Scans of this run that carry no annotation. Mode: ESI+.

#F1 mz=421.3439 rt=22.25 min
(419.2769 11)
(421.3444 100)

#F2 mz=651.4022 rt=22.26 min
(649.4211 6)
(649.4531 3)
(651.4011 100)

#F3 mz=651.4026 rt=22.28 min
(363.1198 3)
(649.4218 4)
(651.4026 100)

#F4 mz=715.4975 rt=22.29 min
(121.0890 16)
(122.0962 5)
(305.1416 3)
(713.5159 13)
(715.4964 100)

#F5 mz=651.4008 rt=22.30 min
(226.9530 4)
(649.4230 5)
(649.4494 4)
(651.4018 100)

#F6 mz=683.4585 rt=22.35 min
(62.9815 2)
(120.0039 6)
(285.1808 2)
(298.2124 3)
(413.2394 5)
(443.2484 2)
(653.4473 27)
(654.4497 12)
(655.4515 2)
(683.4581 100)

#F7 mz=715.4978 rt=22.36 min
(121.0883 9)
(122.0971 2)
(305.1421 3)
(311.2948 2)
(715.4970 100)

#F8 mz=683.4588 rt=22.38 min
(62.9817 2)
(120.0036 8)
(284.1975 2)
(285.1802 2)
(298.2119 3)
(413.2391 4)
(443.2500 2)
(653.4470 28)
(654.4514 11)
(683.4584 100)

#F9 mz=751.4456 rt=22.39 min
(120.0034 9)
(197.0606 8)
(298.2121 9)
(413.2408 6)
(653.4457 10)
(683.4593 100)
(684.4619 40)
(685.4660 10)
(705.4402 12)
(715.4963 5)

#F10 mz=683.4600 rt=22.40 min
(62.9816 2)
(116.0086 2)
(120.0036 9)
(298.2127 4)
(413.2393 4)
(443.2493 2)
(653.4478 34)
(654.4520 12)
(655.4544 3)
(683.4584 100)

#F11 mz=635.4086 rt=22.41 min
(237.2210 3)
(294.2434 3)
(633.3939 2)
(633.4270 5)
(633.4561 2)
(635.4070 100)

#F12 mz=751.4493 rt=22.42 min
(81.0698 4)
(120.0032 8)
(197.0592 4)
(298.2123 8)
(413.2393 7)
(653.4489 13)
(683.4589 100)
(684.4613 39)
(685.4622 8)
(705.4410 11)

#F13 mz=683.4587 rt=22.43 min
(62.9817 3)
(120.0039 7)
(285.1805 2)
(298.2125 2)
(413.2416 4)
(443.2506 2)
(653.4483 29)
(654.4512 11)
(655.4567 2)
(683.4584 100)

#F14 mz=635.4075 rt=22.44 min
(226.9519 4)
(421.3451 5)
(632.9228 2)
(633.3964 2)
(633.4222 5)
(635.4084 100)

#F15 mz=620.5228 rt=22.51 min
(619.4128 7)
(619.4395 6)
(620.4193 8)
(620.5229 100)
(620.9235 4)

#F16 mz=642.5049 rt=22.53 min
(62.9815 4)
(356.2537 6)
(398.2638 4)
(416.2757 4)
(642.5051 100)

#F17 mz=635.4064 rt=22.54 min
(226.9517 4)
(632.9189 6)
(633.3909 13)
(633.4262 27)
(635.4074 100)

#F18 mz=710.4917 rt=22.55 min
(62.9818 5)
(642.5044 100)
(643.5082 37)
(644.5105 9)
(707.9682 5)
(708.4709 15)
(708.9749 11)
(710.4901 5)

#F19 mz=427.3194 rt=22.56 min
(427.3192 100)

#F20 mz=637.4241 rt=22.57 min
(635.4073 41)
(637.4218 100)

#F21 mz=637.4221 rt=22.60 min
(421.3432 6)
(635.4064 39)
(637.4224 100)

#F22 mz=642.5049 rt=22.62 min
(62.9815 6)
(104.9923 2)
(313.2101 1)
(356.2536 6)
(374.2650 2)
(398.2657 5)
(399.2674 1)
(416.2754 3)
(640.4159 3)
(642.5041 100)

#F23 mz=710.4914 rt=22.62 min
(62.9818 7)
(104.9924 3)
(356.2540 4)
(642.5043 100)
(643.5076 38)
(644.5109 6)
(708.4709 13)
(708.9731 10)
(710.4845 9)

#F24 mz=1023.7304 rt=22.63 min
(799.5200 2)
(1021.7139 6)
(1023.7314 100)

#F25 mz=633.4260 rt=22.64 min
(421.3454 2)
(631.5502 7)
(633.4261 100)

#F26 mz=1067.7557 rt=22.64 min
(771.5249 2)
(843.5460 3)
(1065.7418 5)
(1067.7571 100)

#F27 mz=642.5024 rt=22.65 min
(62.9819 9)
(356.2526 5)
(398.2662 3)
(416.2762 3)
(611.4117 3)
(640.4132 6)
(640.9183 3)
(642.5043 100)

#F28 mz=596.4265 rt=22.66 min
(84.0440 1)
(120.0032 1)
(294.2807 2)
(312.2529 1)
(312.2887 5)
(356.2179 13)
(357.2213 3)
(580.5298 5)
(581.5317 1)
(596.4261 100)

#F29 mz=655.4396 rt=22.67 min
(654.4280 5)
(654.9330 4)
(655.4390 100)

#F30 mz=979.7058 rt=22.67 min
(977.6898 5)
(979.7054 100)

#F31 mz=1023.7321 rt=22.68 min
(1021.7162 4)
(1023.7318 100)

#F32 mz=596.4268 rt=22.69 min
(120.0034 1)
(312.2538 3)
(312.2906 1)
(356.2180 14)
(357.2209 3)
(580.5338 1)
(596.4263 100)

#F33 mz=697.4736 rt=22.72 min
(62.9818 3)
(116.0083 2)
(120.0030 5)
(312.2280 3)
(427.2536 3)
(457.2651 2)
(667.4631 28)
(668.4666 13)
(669.4672 3)
(697.4734 100)

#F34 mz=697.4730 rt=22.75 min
(120.0036 10)
(308.2601 6)
(427.2540 6)
(667.4638 29)
(668.4667 10)
(697.4740 100)

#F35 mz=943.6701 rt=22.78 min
(943.6691 100)

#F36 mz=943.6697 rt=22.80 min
(943.6693 100)

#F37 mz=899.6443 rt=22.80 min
(899.6435 100)

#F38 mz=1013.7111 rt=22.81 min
(1013.7119 100)

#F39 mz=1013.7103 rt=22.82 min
(733.4727 2)
(1013.7115 100)

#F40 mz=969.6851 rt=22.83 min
(969.6858 100)

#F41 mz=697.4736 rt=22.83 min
(62.9817 3)
(120.0035 10)
(285.1803 3)
(312.2276 5)
(427.2537 4)
(667.4631 26)
(668.4666 10)
(669.4689 2)
(697.4741 100)

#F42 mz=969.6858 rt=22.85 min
(689.4462 1)
(697.4738 2)
(765.4614 1)
(969.6857 100)

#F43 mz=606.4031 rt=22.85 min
(227.2007 1)
(606.4031 100)

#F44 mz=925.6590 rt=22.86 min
(925.6588 100)

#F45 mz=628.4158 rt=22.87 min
(95.0851 1)
(120.0031 2)
(227.2017 1)
(628.4163 100)

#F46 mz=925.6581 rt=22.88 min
(925.6588 100)

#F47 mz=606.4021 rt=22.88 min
(605.4241 3)
(606.4036 100)
(606.4718 35)

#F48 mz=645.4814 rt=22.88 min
(95.0858 5)
(227.2003 4)
(307.2639 3)
(405.2733 3)
(586.5205 13)
(587.5255 6)
(645.4828 100)

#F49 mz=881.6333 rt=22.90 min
(881.6337 100)

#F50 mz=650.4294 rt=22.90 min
(227.2013 2)
(308.2596 2)
(356.2159 1)
(584.4260 3)
(650.4290 100)

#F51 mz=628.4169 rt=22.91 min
(120.0033 7)
(628.4172 100)

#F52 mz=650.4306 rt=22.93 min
(227.2006 2)
(356.2164 2)
(584.4257 8)
(585.4280 2)
(650.4291 100)

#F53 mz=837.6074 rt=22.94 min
(837.6062 100)

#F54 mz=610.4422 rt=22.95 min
(103.0004 1)
(120.0022 2)
(326.2705 2)
(370.2331 9)
(371.2364 2)
(607.9099 1)
(610.4415 100)

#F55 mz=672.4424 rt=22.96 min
(227.2009 2)
(672.4421 100)

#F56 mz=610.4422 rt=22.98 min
(76.0390 2)
(326.2706 7)
(327.2720 2)
(344.2808 3)
(370.2336 11)
(371.2375 2)
(610.4423 100)

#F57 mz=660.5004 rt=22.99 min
(419.2880 8)
(588.4580 10)
(660.4995 100)

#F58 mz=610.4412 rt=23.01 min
(326.2705 4)
(344.2792 1)
(370.2334 11)
(371.2355 2)
(610.4424 100)

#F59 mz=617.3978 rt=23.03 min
(617.3968 100)

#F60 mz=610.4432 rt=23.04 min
(120.0035 1)
(326.2702 2)
(370.2340 12)
(371.2371 2)
(610.4425 100)

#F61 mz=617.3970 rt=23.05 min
(617.3967 100)

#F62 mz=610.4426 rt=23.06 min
(370.2333 11)
(371.2374 3)
(610.4421 100)

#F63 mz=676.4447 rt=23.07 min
(70.0651 3)
(120.0033 3)
(356.2169 3)
(370.2335 25)
(371.2370 4)
(610.4419 73)
(611.4453 22)
(673.9521 4)
(676.4457 100)

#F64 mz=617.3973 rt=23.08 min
(615.4734 2)
(617.3970 100)

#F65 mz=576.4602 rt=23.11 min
(81.0701 4)
(225.0913 2)
(576.4614 100)

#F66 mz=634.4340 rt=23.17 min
(226.9530 4)
(634.4343 100)

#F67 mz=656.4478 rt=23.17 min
(521.4203 5)
(654.4339 4)
(654.9300 4)
(656.4471 100)

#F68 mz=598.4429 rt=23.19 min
(62.9816 1)
(120.0034 1)
(312.2541 1)
(329.2068 6)
(330.2102 1)
(331.2228 2)
(356.2178 11)
(357.2211 2)
(596.3849 1)
(598.4424 100)

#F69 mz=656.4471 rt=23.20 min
(655.4404 69)
(655.9417 51)
(656.4471 100)

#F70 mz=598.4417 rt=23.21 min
(62.9818 1)
(76.0391 1)
(120.0033 1)
(237.2227 1)
(312.2541 4)
(329.2083 2)
(330.2659 1)
(356.2176 11)
(357.2218 2)
(598.4427 100)

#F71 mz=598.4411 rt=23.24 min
(237.2222 2)
(312.2538 4)
(330.2637 2)
(356.2177 13)
(357.2203 2)
(598.4421 100)

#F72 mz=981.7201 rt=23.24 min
(979.7059 43)
(981.7201 100)

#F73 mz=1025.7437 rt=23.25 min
(1023.7314 52)
(1025.7472 100)

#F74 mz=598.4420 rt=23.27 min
(76.0389 1)
(120.0031 1)
(237.2214 1)
(312.2538 3)
(330.2643 1)
(356.2173 12)
(357.2199 3)
(598.4419 100)

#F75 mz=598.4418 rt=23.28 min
(70.0651 1)
(103.0005 1)
(120.0032 2)
(312.2542 2)
(356.2173 13)
(357.2203 2)
(598.4413 100)

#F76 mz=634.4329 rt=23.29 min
(305.1158 1)
(634.4324 100)

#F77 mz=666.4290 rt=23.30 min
(356.2161 9)
(598.4421 100)
(599.4450 35)
(600.4473 7)
(633.4248 4)
(633.9310 4)
(634.4332 10)
(634.9367 6)
(635.4378 4)
(664.4471 6)

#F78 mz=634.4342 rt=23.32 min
(226.9516 4)
(241.0481 2)
(634.4332 100)

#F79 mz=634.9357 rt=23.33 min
(90.9767 2)
(226.9525 5)
(241.0465 3)
(305.1163 2)
(633.4263 62)
(634.9355 100)

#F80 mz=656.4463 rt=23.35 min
(655.4393 43)
(655.9412 33)
(656.4464 100)

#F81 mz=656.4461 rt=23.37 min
(655.4391 43)
(655.9407 35)
(656.4464 100)

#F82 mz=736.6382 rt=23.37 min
(81.0698 15)
(93.0575 6)
(121.0524 6)
(136.0759 100)
(137.0792 8)
(176.1071 22)
(260.2012 6)
(598.4413 8)
(599.4443 6)
(736.6392 20)

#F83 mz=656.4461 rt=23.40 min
(655.4397 55)
(655.9409 43)
(656.4467 100)

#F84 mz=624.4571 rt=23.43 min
(370.2335 12)
(624.4583 100)

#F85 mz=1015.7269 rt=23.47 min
(733.4670 2)
(1015.7250 100)

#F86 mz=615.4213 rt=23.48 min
(90.9767 21)
(547.4343 100)
(548.4367 36)
(549.4416 7)
(613.4625 15)

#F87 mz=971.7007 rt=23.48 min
(689.4445 1)
(971.7008 100)

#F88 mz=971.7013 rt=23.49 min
(689.4452 1)
(971.7006 100)

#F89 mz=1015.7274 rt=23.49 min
(733.4718 1)
(734.4753 1)
(805.4924 1)
(815.5492 1)
(1015.7269 100)

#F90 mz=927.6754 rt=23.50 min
(645.4210 1)
(717.4421 1)
(927.6750 100)

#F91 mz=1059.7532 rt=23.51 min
(777.4960 2)
(778.5015 1)
(849.5159 1)
(859.5754 1)
(860.5779 1)
(1059.7524 100)

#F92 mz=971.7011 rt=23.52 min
(689.4440 1)
(971.6998 100)

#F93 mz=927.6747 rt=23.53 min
(927.6746 100)

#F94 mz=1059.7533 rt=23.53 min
(577.3180 1)
(777.4974 3)
(778.5024 1)
(849.5154 1)
(859.5751 2)
(860.5773 1)
(863.5356 1)
(1059.7522 100)

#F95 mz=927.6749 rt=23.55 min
(645.4211 1)
(927.6763 100)

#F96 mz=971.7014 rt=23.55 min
(689.4445 1)
(690.4498 1)
(761.4688 1)
(771.5258 1)
(971.7016 100)

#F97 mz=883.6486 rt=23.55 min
(601.3917 1)
(883.6498 100)

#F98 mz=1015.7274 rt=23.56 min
(733.4698 1)
(815.5530 1)
(1015.7275 100)

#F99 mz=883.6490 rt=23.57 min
(601.3931 1)
(883.6489 100)

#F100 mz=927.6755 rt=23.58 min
(645.4199 1)
(927.6747 100)

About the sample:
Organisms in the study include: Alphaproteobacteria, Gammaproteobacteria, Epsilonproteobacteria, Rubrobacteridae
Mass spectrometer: maXis
Study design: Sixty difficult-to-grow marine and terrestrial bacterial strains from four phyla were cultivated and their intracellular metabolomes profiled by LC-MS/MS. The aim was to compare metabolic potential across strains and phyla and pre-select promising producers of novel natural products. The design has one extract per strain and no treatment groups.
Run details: material: bacterial cells; method: C18 reversed phase, positive ESI, maXis QToF; extract: acetone extract of biomass
Study: A metabolomics toolbox to assess and compare the metabolic potential of unexplored recalcitrant bacteria
